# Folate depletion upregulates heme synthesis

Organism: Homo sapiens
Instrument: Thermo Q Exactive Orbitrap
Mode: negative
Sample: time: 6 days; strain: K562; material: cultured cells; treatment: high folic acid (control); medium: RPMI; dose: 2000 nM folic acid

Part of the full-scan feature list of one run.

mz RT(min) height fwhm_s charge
148.044 6.20 1.4e6 17 1
384.057 6.53 2.3e6 10 1
128.035 6.57 2.3e7 9 1
269.078 6.57 1.3e7 12 1
327.036 6.60 1.5e8 10 1
157.014 6.60 4.5e7 11 1
146.046 6.60 3.4e6 11 -
186.041 6.60 2.3e6 13 -
207.051 6.64 3.6e6 22 1
163.014 6.64 3.5e6 11 2
139.999 6.64 3.0e6 11 -
187.015 6.64 2.1e6 11 -
94.980 6.64 2.1e6 11 -
89.024 6.64 1.3e6 6 -
187.012 6.64 8.7e5 11 -
203.020 6.64 8.6e5 13 -
154.998 6.67 9.4e7 13 1
169.014 6.67 4.8e7 13 1
127.004 6.67 4.2e7 11 1
124.988 6.67 1.2e7 9 1
375.057 6.67 7.8e6 10 1
111.009 6.67 7.6e6 13 1
161.009 6.67 6.0e6 11 1
159.030 6.67 4.3e6 13 1
186.017 6.67 3.9e6 13 -
397.039 6.67 3.3e6 9 1
355.031 6.67 2.9e6 10 1
141.019 6.67 1.9e6 9 1
243.014 6.67 1.4e6 6 1
125.996 6.67 1.3e6 13 -
185.009 6.67 1.2e6 13 1
223.025 6.69 1.9e6 45 1
415.052 6.69 1.5e6 11 1
354.047 6.69 1.4e6 13 1
187.025 6.71 5.1e8 13 1
83.014 6.71 2.4e6 13 1
185.022 6.71 2.0e6 11 -
148.985 6.71 1.5e6 13 -
143.035 6.71 1.4e6 13 -
184.025 6.71 9.1e5 15 -
75.009 6.78 3.9e6 6 -
99.009 6.78 9.7e5 15 -
200.020 6.82 3.1e6 15 1
290.034 6.85 1.6e6 11 1
75.009 6.89 3.4e7 9 1
159.011 6.89 1.4e7 9 1
158.014 6.89 3.4e6 9 1
112.051 6.89 1.9e6 9 -
132.030 6.89 1.5e6 13 -
243.051 6.93 7.5e6 15 1
116.072 7.00 6.1e6 13 1
357.046 7.00 1.2e6 14 1
228.999 7.00 8.8e5 24 1
212.020 7.03 8.8e5 26 1
191.020 7.11 3.2e6 26 1
129.019 7.11 2.6e6 17 1
233.030 7.14 1.3e6 16 1
160.025 7.22 8.9e5 13 -
277.056 7.25 2.0e6 12 1
114.056 7.29 2.2e7 13 1
259.093 7.29 1.9e6 12 1
105.019 7.29 1.8e6 9 -
285.073 7.31 2.8e6 10 1
290.051 7.31 1.3e6 12 1
94.980 7.32 2.9e6 46 -
237.061 7.36 2.8e6 11 1
245.078 7.36 1.8e6 12 1
208.993 7.40 8.9e5 13 -
180.066 7.47 9.3e6 15 1
105.019 7.50 3.1e8 15 1
341.018 7.50 1.7e6 12 1
253.002 7.52 6.0e6 15 -
219.032 7.54 8.2e7 22 1
218.035 7.54 2.0e7 24 -
106.022 7.54 1.1e7 15 -
240.015 7.58 2.3e6 17 1
105.023 7.58 1.8e6 17 -
269.030 7.65 1.1e6 16 1
157.014 7.65 1.1e6 19 1
233.030 7.72 1.4e6 14 1
197.009 7.76 1.8e6 22 1
146.046 7.76 1.2e6 11 1
142.014 7.79 2.2e6 22 1
127.004 7.79 2.1e6 22 1
170.993 7.79 1.6e6 17 1
87.020 7.83 3.5e6 7 -
88.004 7.86 3.5e6 9 -
130.014 7.90 3.8e6 26 1
190.036 7.90 3.2e6 30 -
259.046 7.96 9.5e5 12 1
88.004 7.97 6.3e6 13 1
249.042 7.97 6.0e6 20 1
94.981 7.97 2.9e6 39 -
297.025 7.97 1.7e6 17 1
248.046 7.97 1.4e6 20 1
323.079 7.97 1.2e6 11 1
285.073 7.97 8.9e5 11 1
287.052 8.01 2.8e6 14 1
111.020 8.01 1.1e6 15 1
298.057 8.03 1.0e6 15 -
350.073 8.08 2.5e6 17 1
164.039 8.08 1.6e6 13 -
201.052 8.15 8.7e6 13 1
279.068 8.19 1.4e6 5 -
309.063 8.19 1.3e6 7 1
213.004 8.19 1.2e6 17 -
245.043 8.23 4.8e6 11 1
117.019 8.23 3.9e6 6 -
279.037 8.23 1.9e6 22 -
391.001 8.23 1.8e6 16 -
157.011 8.23 1.0e6 15 -
75.009 8.26 1.9e7 9 -
165.040 8.26 1.0e7 13 -
134.989 8.26 2.7e6 15 -
135.014 8.26 1.7e6 9 -
279.040 8.26 1.5e6 22 -
135.019 8.26 1.4e6 11 -
309.023 8.26 8.7e5 12 -
135.030 8.30 2.4e9 15 -
137.034 8.30 2.6e7 15 1
271.067 8.30 1.7e7 10 1
293.049 8.30 1.0e7 14 1
89.024 8.30 8.4e6 13 -
117.019 8.30 8.1e6 9 -
71.014 8.30 1.8e6 15 -
169.014 8.30 1.6e6 21 -
313.023 8.32 3.0e7 14 1
295.012 8.32 1.8e7 9 1
431.050 8.32 1.7e7 9 1
279.053 8.33 2.9e8 22 1
278.056 8.33 7.0e7 24 -
135.034 8.33 9.3e6 15 -
134.986 8.33 2.9e6 9 -
445.051 8.33 2.6e6 12 -
136.033 8.37 9.5e7 17 1
356.026 8.42 1.3e6 13 -
135.072 8.44 1.6e6 11 -
192.988 8.44 1.0e6 11 -
249.042 8.44 9.8e5 11 -
329.062 8.47 1.3e6 13 1
486.110 8.47 1.0e6 24 -
202.036 8.51 4.1e6 17 1
309.063 8.51 1.0e6 9 1
94.925 8.55 9.9e5 13 -
239.003 8.57 1.8e6 12 -
129.019 8.58 2.5e7 11 1
191.020 8.58 1.1e7 13 1
190.035 8.58 2.8e6 11 -
85.029 8.58 1.6e6 11 -
92.928 8.58 1.4e6 13 -
146.867 8.58 1.2e6 13 -
144.870 8.58 1.1e6 11 -
147.030 8.58 9.6e5 13 -
215.033 8.62 4.2e7 9 1
137.034 8.62 3.6e6 9 -
378.098 8.62 3.5e6 12 1
96.970 8.62 3.2e6 19 -
273.073 8.62 3.0e6 10 1
143.010 8.62 2.5e6 9 -
275.041 8.62 2.0e6 14 -
237.061 8.62 1.6e6 9 1
98.967 8.62 1.1e6 24 -
334.046 8.64 1.7e6 12 -
308.098 8.64 1.5e6 8 1
335.042 8.65 7.8e6 8 1
386.049 8.65 4.0e6 14 1
350.073 8.65 3.6e6 14 -
153.019 8.65 2.4e6 26 -
223.025 8.65 1.6e6 17 1
323.079 8.67 1.2e7 12 1
322.083 8.67 3.1e6 12 -
486.110 8.71 1.2e6 9 1
292.072 8.76 7.5e6 11 1
242.080 8.76 7.0e6 13 1
118.051 8.76 2.6e6 6 -
392.133 8.78 1.5e6 12 1
154.062 8.80 4.8e6 15 1
428.109 8.82 1.2e6 9 1
171.006 8.83 2.9e7 13 1
318.096 8.83 1.5e7 11 1
256.095 8.83 6.8e6 11 1
197.022 8.83 5.2e6 13 1
215.020 8.83 1.5e6 17 1
226.048 8.83 1.2e6 11 1
130.051 8.87 7.5e6 13 1
442.123 8.87 8.8e5 10 1
165.040 8.90 1.6e7 13 1
309.063 8.90 1.0e7 10 1
339.074 8.90 3.0e6 9 1
308.067 8.90 2.6e6 10 -
113.035 8.94 4.2e6 15 1
185.020 8.94 3.9e6 15 1
353.089 8.94 3.1e6 13 1
228.999 8.94 1.1e6 14 1
155.994 8.98 1.5e7 17 1
359.062 9.01 1.8e6 13 1
346.056 9.01 1.5e6 11 1
113.024 9.01 1.0e6 26 1
367.105 9.03 1.1e6 10 1
94.980 9.05 2.8e6 26 -
329.051 9.05 1.6e6 13 1
89.024 9.05 1.3e6 19 -
318.076 9.08 2.5e6 13 1
354.047 9.08 1.5e6 11 1
383.100 9.14 2.5e6 9 1
195.051 9.15 1.7e7 11 1
662.103 9.15 1.0e7 13 1
540.053 9.15 7.2e6 13 1
339.074 9.15 2.8e6 10 1
127.051 9.19 1.2e7 9 1
245.030 9.19 2.8e6 12 1
86.025 9.19 1.6e6 6 -
313.113 9.19 1.3e6 7 1
399.095 9.19 1.1e6 8 1
145.062 9.23 1.3e8 13 1
128.035 9.23 6.0e6 13 1
167.044 9.23 2.0e6 13 1
146.059 9.23 9.3e5 13 -
332.062 9.25 1.2e6 19 1
86.025 9.30 6.0e6 9 1
124.007 9.30 1.7e6 15 -
118.051 9.30 8.9e5 13 -
186.004 9.33 1.4e8 15 1
114.019 9.33 8.5e7 15 1
394.998 9.33 3.3e6 12 1
141.007 9.33 1.9e6 13 1
142.014 9.33 1.7e6 15 1
373.016 9.35 7.8e6 14 1
131.046 9.37 1.2e7 13 1
113.036 9.37 2.0e6 13 1
186.013 9.37 9.0e5 11 -
279.052 9.50 1.4e6 12 1
306.076 9.51 1.8e8 13 1
152.534 9.51 4.9e6 13 2
493.088 9.51 2.3e6 15 1
328.058 9.51 2.1e6 13 -
86.025 9.51 1.9e6 13 -
359.062 9.51 1.4e6 11 1
635.144 9.51 1.3e6 11 1
613.162 9.53 2.5e6 8 1
272.088 9.53 2.5e6 13 1
135.030 9.55 4.7e6 23 -
306.058 9.55 1.2e6 14 -
306.091 9.55 8.6e5 12 1
476.098 9.58 2.0e6 12 1
78.959 9.62 9.8e5 6 -
318.046 9.64 4.9e6 13 1
110.985 9.65 1.3e6 11 -
203.020 9.69 4.0e6 19 1
104.035 9.69 2.3e6 15 -
416.083 9.69 1.2e6 14 1
74.025 9.69 1.1e6 13 -
146.046 9.72 2.0e8 13 1
174.041 9.72 1.5e8 13 1
128.035 9.72 2.7e7 13 1
214.048 9.72 1.7e7 13 1
102.056 9.72 1.5e7 13 1
96.969 9.72 1.4e7 17 -
130.051 9.72 9.3e6 13 1
244.059 9.72 8.6e6 14 1
329.112 9.72 3.8e6 9 1
78.959 9.72 1.9e6 9 -
168.028 9.72 1.7e6 17 1
156.030 9.72 1.3e6 11 1
315.081 9.72 1.3e6 11 1
122.985 9.72 1.3e6 17 -
280.035 9.72 1.0e6 10 -
397.115 9.72 1.0e6 9 1
182.059 9.76 1.2e7 17 1
115.003 9.80 1.0e6 15 -
408.078 9.81 7.4e6 17 1
135.030 9.83 4.2e6 26 -
297.036 9.87 7.3e6 13 1
199.025 9.87 3.2e6 21 1
197.009 9.87 1.7e6 21 1
267.072 9.89 1.1e6 14 1
132.030 9.90 6.0e7 13 1
154.012 9.90 9.4e5 11 -
287.049 9.92 8.9e5 9 1
171.006 9.94 8.4e6 11 1
201.004 9.94 2.1e6 13 1
304.067 9.97 1.8e7 11 1
278.051 9.97 3.6e6 12 -
308.079 9.97 8.9e5 9 1
234.062 9.97 8.6e5 12 1
426.022 10.01 6.4e6 12 1
160.025 10.01 2.5e6 11 1
88.040 10.01 2.5e6 17 1
212.020 10.01 1.1e6 13 1
337.106 10.01 1.0e6 7 1
337.055 10.05 5.4e6 12 1
164.056 10.08 1.4e7 17 1
298.069 10.10 9.2e5 11 1
147.030 10.12 1.1e7 15 1
191.020 10.12 4.3e6 15 1
115.003 10.12 3.2e6 17 1
71.014 10.12 2.3e6 15 1
87.009 10.12 1.5e6 15 1
129.019 10.12 1.3e6 24 1
175.025 10.12 1.1e6 17 1
158.993 10.12 1.1e6 15 1
606.074 10.15 2.7e7 13 1
302.533 10.15 4.0e6 13 2
117.019 10.15 1.3e6 11 1
89.024 10.15 1.2e6 15 -
613.142 10.19 1.4e6 13 1
240.051 10.19 1.1e6 15 1
361.018 10.19 1.0e6 9 1
168.991 10.23 3.5e6 11 1
100.004 10.23 1.7e6 11 1
338.989 10.23 1.0e6 8 1
99.009 10.26 1.2e6 13 1
143.994 10.26 8.9e5 13 -
142.014 10.26 8.7e5 15 1
231.051 10.33 4.0e6 11 1
227.997 10.41 1.7e6 14 1
239.016 10.44 1.5e6 11 1
150.020 10.48 1.0e6 17 1
229.012 10.52 1.3e6 20 1
320.062 10.55 1.2e6 19 1
188.020 10.55 1.0e6 17 -
304.067 10.57 5.2e6 10 1
103.004 10.59 1.5e6 13 1
283.009 10.59 9.3e5 14 1
112.004 10.62 1.4e6 7 -
259.022 10.66 4.5e6 19 1
206.030 10.70 4.4e6 15 1
174.004 10.70 3.4e6 13 1
130.014 10.70 2.8e6 11 -
333.059 10.70 2.1e6 14 1
102.020 10.70 2.0e6 13 1
96.969 10.73 4.7e6 22 -
392.028 10.75 2.8e6 13 1
133.014 10.77 4.6e7 13 1
363.001 10.77 8.7e6 10 1
319.011 10.77 7.7e6 9 1
177.004 10.77 5.4e6 19 1
115.004 10.77 5.3e6 11 1
86.025 10.77 3.2e6 13 1
94.980 10.77 2.4e6 13 -
362.005 10.77 2.2e6 10 -
318.015 10.77 2.1e6 9 -
275.021 10.77 2.0e6 8 1
348.038 10.77 1.8e6 11 1
221.060 10.77 1.4e6 10 -
114.019 10.77 1.1e6 13 -
106.022 10.77 9.3e5 15 -
158.009 10.77 8.8e5 13 -
343.031 10.81 2.3e6 12 1
321.027 10.82 1.2e6 16 1
365.053 10.84 6.3e6 9 1
364.057 10.84 1.6e6 9 -
289.033 10.86 1.6e6 13 1
179.056 10.88 4.3e7 13 1
161.045 10.88 3.0e6 13 1
321.046 10.88 2.4e6 10 1
235.013 10.88 1.1e6 10 1
198.004 10.88 1.1e6 15 -
336.057 10.88 8.9e5 11 1
505.988 10.91 6.6e7 13 1
426.022 10.91 7.0e6 13 1
527.956 10.91 6.3e6 14 1
263.475 10.91 4.1e6 14 2
217.035 10.91 2.8e6 13 1
516.972 10.91 1.9e6 9 2
543.934 10.91 1.8e6 12 1
395.064 10.91 1.6e6 7 1
90.971 10.91 1.5e6 13 -
78.959 10.91 1.4e6 13 -
75.009 10.91 1.1e6 9 -
524.961 10.91 1.1e6 10 1
269.030 10.91 9.4e5 13 1
561.946 10.93 1.1e6 10 1
285.049 10.98 3.3e6 13 1
393.011 10.98 3.3e6 30 1
392.015 10.98 8.8e5 19 -
565.048 11.02 1.3e7 14 1
402.995 11.02 1.9e6 14 1
184.001 11.02 1.7e6 13 -
456.992 11.02 1.2e6 12 1
135.030 11.06 6.9e7 22 1
207.014 11.06 1.6e7 19 1
282.020 11.06 1.2e6 12 1
319.043 11.06 9.8e5 21 -
423.022 11.09 4.3e7 14 1
422.026 11.09 1.0e7 14 -
104.035 11.09 7.1e6 6 -
129.019 11.09 1.8e6 9 -
351.037 11.09 1.5e6 28 -
176.020 11.16 1.2e7 13 1
392.027 11.16 5.2e6 10 1
94.981 11.16 2.4e6 170 -
391.031 11.16 1.3e6 11 -
112.988 11.24 8.9e5 15 -
303.083 11.27 3.7e6 12 1
285.073 11.27 1.4e6 11 1
259.022 11.31 6.4e6 12 1
425.080 11.31 1.7e6 12 1
184.985 11.34 6.6e6 17 1
361.041 11.34 2.2e6 11 1
